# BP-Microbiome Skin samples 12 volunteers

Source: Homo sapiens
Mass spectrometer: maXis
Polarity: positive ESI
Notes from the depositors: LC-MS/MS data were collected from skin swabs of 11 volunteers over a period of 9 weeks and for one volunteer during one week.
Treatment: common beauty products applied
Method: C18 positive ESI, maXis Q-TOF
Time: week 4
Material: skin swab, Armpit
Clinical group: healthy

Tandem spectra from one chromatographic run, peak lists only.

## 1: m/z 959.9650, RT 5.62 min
171.0531, 255; 328.0063, 321; 337.1078, 479; 339.2474, 303; 361.2351, 291
393.2196, 260; 423.1148, 260; 432.7785, 260; 484.8371, 242; 508.1744, 230
557.1982, 230; 560.1772, 255; 564.7550, 242; 581.7172, 315; 608.5576, 352
641.2530, 333; 642.9254, 279; 694.2393, 339; 782.0950, 273; 877.2076, 267
902.0981, 297; 959.9680, 1000

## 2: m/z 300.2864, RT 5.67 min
81.0678, 352; 97.0461, 278; 97.1011, 383; 133.0819, 420; 175.1514, 401
176.0629, 302; 177.1063, 358; 189.1619, 290; 193.1967, 290; 245.2228, 284
251.0975, 426; 252.2675, 247; 263.2553, 352; 264.2787, 247; 265.2513, 284
281.1336, 265; 281.2403, 278; 282.2776, 1000; 283.1872, 296; 283.2789, 438
284.1716, 340; 284.3023, 414

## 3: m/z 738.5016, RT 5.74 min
160.1392, 157; 177.1166, 171; 179.1439, 164; 183.0979, 182; 184.0784, 157
256.8155, 150; 298.7741, 154; 316.9512, 221; 329.0982, 164; 354.9457, 171
360.7253, 218; 363.0245, 161; 378.1936, 150; 437.9384, 182; 562.9897, 211
563.3860, 204; 593.7509, 229; 598.0892, 171; 645.2866, 182; 646.9591, 143
715.0295, 221; 738.5045, 1000

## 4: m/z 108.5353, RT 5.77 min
89.5036, 197; 98.2601, 37; 98.5106, 1000

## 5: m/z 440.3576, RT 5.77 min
93.0693, 208; 115.1107, 201; 117.0852, 230; 158.9039, 286; 173.1554, 297
174.1557, 424; 176.1341, 271; 195.1163, 201; 230.2247, 186; 237.2174, 186
310.2346, 178; 318.1272, 190; 323.2534, 201; 341.2640, 524; 382.0187, 182
399.1587, 193; 422.9880, 260; 423.3290, 1000; 424.3367, 253; 438.2587, 204
438.3253, 227; 440.3610, 640

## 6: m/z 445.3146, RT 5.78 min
85.0330, 117; 173.1471, 91; 195.1218, 79; 204.8847, 76; 229.1852, 64
231.1425, 89; 275.1860, 73; 300.8115, 76; 319.0993, 109; 331.2074, 63
349.3537, 69; 364.3132, 61; 369.1899, 63; 381.1668, 60; 400.2395, 76
425.3425, 71; 436.7243, 80; 443.1945, 171; 443.2625, 64; 443.3001, 160
443.3352, 174; 445.3142, 1000

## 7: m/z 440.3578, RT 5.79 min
117.0873, 516; 117.1088, 216; 158.9690, 196; 159.1370, 240; 166.2053, 248
173.1517, 672; 175.1382, 324; 183.1113, 260; 231.1907, 372; 234.1746, 224
239.1901, 188; 245.0796, 244; 341.2714, 224; 357.3126, 204; 385.1840, 196
388.6876, 196; 394.8136, 204; 399.1665, 364; 423.3325, 1000; 423.4132, 256
424.2521, 204; 424.3321, 344

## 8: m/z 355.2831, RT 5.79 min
97.0637, 634; 101.8531, 679; 107.0846, 397; 109.0976, 420; 125.1347, 443
149.1283, 412; 161.1142, 435; 175.1478, 412; 199.0342, 412; 211.0971, 489
245.2290, 672; 279.1771, 420; 296.9590, 542; 303.2263, 420; 313.3093, 412
322.3068, 435; 332.0183, 542; 337.2713, 748; 338.2711, 427; 349.8964, 573
353.2659, 435; 355.2799, 1000

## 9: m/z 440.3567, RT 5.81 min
115.1109, 485; 137.9066, 360; 168.0324, 397; 173.1526, 706; 174.1531, 382
175.1250, 323; 177.1089, 390; 195.1329, 316; 231.1930, 750; 233.1749, 346
236.9235, 368; 237.1286, 323; 244.0941, 331; 283.1771, 353; 308.2909, 346
341.2831, 507; 361.3447, 493; 363.3104, 463; 421.2287, 412; 423.3358, 471
424.3372, 669; 440.3571, 1000

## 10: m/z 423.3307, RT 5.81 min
101.0622, 370; 106.0770, 474; 115.1107, 1000; 116.1150, 378; 117.0890, 415
157.1247, 474; 168.0371, 355; 173.1535, 815; 174.1557, 496; 187.0706, 341
193.1525, 519; 200.0396, 370; 219.1174, 481; 231.1922, 504; 251.1856, 696
280.9070, 415; 305.2027, 459; 311.2508, 437; 320.3033, 430; 341.2665, 659
360.2496, 370; 419.9924, 363

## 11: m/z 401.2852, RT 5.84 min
90.9755, 111; 106.8502, 118; 163.0172, 98; 204.1115, 108; 240.0887, 91
245.0111, 108; 246.0110, 167; 248.0387, 81; 256.0863, 96; 270.9319, 103
277.2176, 98; 298.0048, 103; 314.0416, 113; 319.2795, 256; 327.1931, 108
364.2602, 142; 369.2816, 101; 382.3140, 106; 391.0269, 140; 399.1745, 123
399.2460, 101; 401.2851, 1000

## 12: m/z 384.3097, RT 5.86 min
85.0306, 285; 107.0866, 162; 127.1440, 193; 192.0020, 246; 202.9430, 290
223.2028, 171; 224.2148, 215; 225.2120, 250; 241.2139, 290; 265.0320, 197
265.1582, 338; 316.2682, 83; 324.9602, 202; 325.2412, 614; 326.2049, 149
326.2479, 83; 343.2240, 123; 368.0943, 211; 382.1544, 276; 382.2944, 206
384.3061, 1000

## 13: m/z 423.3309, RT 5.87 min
99.0795, 355; 115.1150, 370; 117.0916, 355; 154.0179, 326; 173.1512, 841
177.1591, 254; 277.1578, 254; 283.1703, 275; 293.2061, 333; 301.9157, 377
320.2935, 355; 321.1657, 326; 324.9387, 326; 341.2586, 1000; 357.1810, 319
362.8613, 420; 381.1797, 522; 384.7197, 420; 394.9359, 355; 407.2333, 319
407.3456, 261; 423.3319, 681

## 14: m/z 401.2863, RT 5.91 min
85.0239, 169; 85.1064, 204; 126.1061, 201; 151.0938, 188; 154.1339, 157
194.1012, 210; 234.9296, 157; 253.0984, 144; 284.1647, 157; 296.2914, 147
297.3051, 151; 305.2512, 172; 308.0430, 157; 319.2943, 147; 320.2900, 163
333.0949, 176; 336.9700, 154; 359.0243, 151; 369.3655, 194; 381.1798, 154
399.3300, 477; 401.2912, 1000

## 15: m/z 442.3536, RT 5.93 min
99.1152, 536; 124.1183, 413; 133.0869, 515; 151.0987, 384; 168.0376, 319
195.1274, 290; 234.2020, 406; 234.9449, 290; 241.0815, 326; 275.1990, 406
275.3276, 362; 301.2048, 406; 311.1386, 348; 359.2430, 377; 363.3085, 362
364.3133, 304; 399.8301, 304; 422.3463, 326; 423.3396, 841; 425.3667, 398
440.3480, 370; 442.3485, 1000

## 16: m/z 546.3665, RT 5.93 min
99.1192, 604; 181.0914, 568; 193.1138, 405; 207.1045, 405; 283.1704, 378
321.1873, 514; 337.2037, 523; 363.1494, 433; 372.1868, 604; 374.1913, 387
376.8532, 541; 413.1923, 532; 415.2476, 541; 432.2080, 387; 451.2079, 496
451.3624, 433; 452.3615, 423; 468.3849, 757; 469.3972, 487; 489.1933, 505
544.3397, 405; 546.3680, 1000

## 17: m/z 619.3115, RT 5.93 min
89.0574, 204; 139.0810, 217; 157.1223, 262; 187.9172, 231; 259.1622, 394
265.0969, 267; 278.1683, 217; 285.1240, 226; 338.9325, 276; 411.1905, 240
413.1680, 253; 472.2049, 330; 481.2283, 308; 490.2183, 290; 495.2442, 249
527.1150, 290; 531.9272, 217; 579.1310, 204; 581.3768, 290; 585.3763, 285
617.4611, 290; 619.3082, 1000

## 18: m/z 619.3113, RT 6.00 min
190.0926, 136; 229.1191, 82; 239.0888, 144; 308.2526, 89; 333.2221, 99
347.2170, 74; 363.2632, 115; 364.8980, 89; 371.2134, 135; 395.0983, 67
395.9641, 83; 451.2715, 96; 456.0007, 80; 499.3637, 89; 500.3596, 76
503.2259, 80; 513.2194, 67; 539.3253, 73; 548.7096, 78; 584.2661, 110
617.4020, 71; 619.3057, 1000

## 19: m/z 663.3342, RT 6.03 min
120.9825, 85; 135.0688, 103; 190.1721, 101; 230.1554, 96; 283.7697, 81
302.8459, 90; 337.1089, 117; 347.2059, 106; 363.2518, 94; 363.3466, 96
446.7979, 130; 457.2241, 106; 533.2395, 86; 549.3524, 108; 580.1650, 97
586.7433, 119; 593.9641, 90; 613.3239, 85; 613.8261, 85; 660.4634, 92
661.1277, 205; 663.3347, 1000

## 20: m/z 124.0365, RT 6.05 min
88.9524, 369; 91.0248, 315; 108.0289, 348; 122.0189, 310; 124.0384, 1000

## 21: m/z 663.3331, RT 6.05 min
274.1514, 93; 347.1280, 87; 351.1172, 115; 360.1780, 91; 363.2532, 91
391.8884, 91; 400.1800, 93; 409.2620, 99; 432.2659, 117; 451.3570, 101
469.9528, 111; 528.7776, 109; 540.3920, 87; 543.3846, 135; 544.3976, 109
563.3906, 91; 563.4377, 87; 583.4301, 87; 583.4637, 141; 610.1328, 91
618.4099, 123; 663.3371, 1000

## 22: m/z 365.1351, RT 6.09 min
115.0826, 207; 137.0954, 141; 162.0465, 122; 171.0322, 144; 184.0728, 213
215.1337, 163; 244.9208, 166; 249.9960, 163; 271.2263, 41; 283.0231, 113
302.1714, 179; 304.9699, 157; 327.8621, 97; 347.9394, 166; 347.9653, 110
349.2949, 129; 363.1530, 41; 365.1372, 1000

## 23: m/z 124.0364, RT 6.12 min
91.0286, 1000; 103.8996, 667; 124.0346, 849

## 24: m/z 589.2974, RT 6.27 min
133.0800, 99; 177.1089, 74; 196.0699, 71; 243.1230, 76; 245.0983, 110
278.7157, 79; 291.1845, 88; 307.1576, 87; 327.1932, 71; 352.0341, 90
365.1410, 142; 422.2402, 90; 465.3059, 76; 465.4045, 82; 470.3547, 184
485.3465, 93; 508.4210, 84; 509.4155, 223; 510.4035, 141; 511.4285, 90
573.4666, 88; 589.2973, 1000

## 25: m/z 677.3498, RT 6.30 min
133.0845, 25; 139.1068, 29; 257.1817, 23; 265.0963, 27; 319.2094, 29
336.2478, 28; 337.2108, 28; 343.2234, 61; 344.2169, 23; 367.1377, 26
371.0216, 27; 421.2764, 23; 557.4009, 109; 558.3997, 26; 559.3397, 24
575.4077, 29; 576.4178, 28; 597.3864, 27; 597.4454, 25; 662.1497, 29
674.3619, 24; 677.3541, 1000

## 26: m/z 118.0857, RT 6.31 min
114.5075, 55; 118.0867, 1000

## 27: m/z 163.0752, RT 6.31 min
95.0880, 417; 105.0325, 749; 109.0996, 397; 121.0152, 318; 140.9840, 278
146.0540, 265; 163.0717, 1000

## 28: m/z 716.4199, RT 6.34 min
133.0845, 66; 175.8148, 76; 219.2055, 67; 224.1452, 90; 227.2361, 72
259.0883, 63; 361.2650, 79; 389.2480, 66; 447.1461, 62; 453.1816, 68
469.1640, 76; 545.3010, 80; 601.4131, 67; 614.4805, 112; 616.4680, 62
619.4393, 1000; 620.4448, 479; 621.4444, 193; 621.6564, 81; 639.4314, 63
683.4025, 61; 705.4293, 65

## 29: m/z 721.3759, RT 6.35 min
141.1587, 43; 193.0474, 43; 198.1266, 41; 294.2145, 39; 372.1674, 42
387.2935, 39; 397.1236, 39; 421.2316, 64; 422.2603, 44; 462.0994, 37
485.3360, 44; 547.1410, 41; 601.4299, 48; 602.4253, 70; 620.4395, 67
620.5023, 53; 621.4486, 75; 622.4465, 39; 623.4373, 50; 633.3137, 44
641.4775, 41; 721.3759, 1000

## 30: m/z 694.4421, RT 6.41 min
117.0852, 443; 121.0721, 523; 133.0858, 718; 175.0961, 376; 177.1063, 450
191.0311, 302; 221.1378, 409; 284.2151, 363; 351.1544, 369; 416.7964, 309
551.1989, 309; 597.4580, 463; 598.4553, 309; 599.4608, 336; 614.4820, 1000
615.4862, 792; 619.4363, 497; 633.3214, 557; 640.0253, 403; 657.2588, 376
680.2264, 389; 692.4492, 369
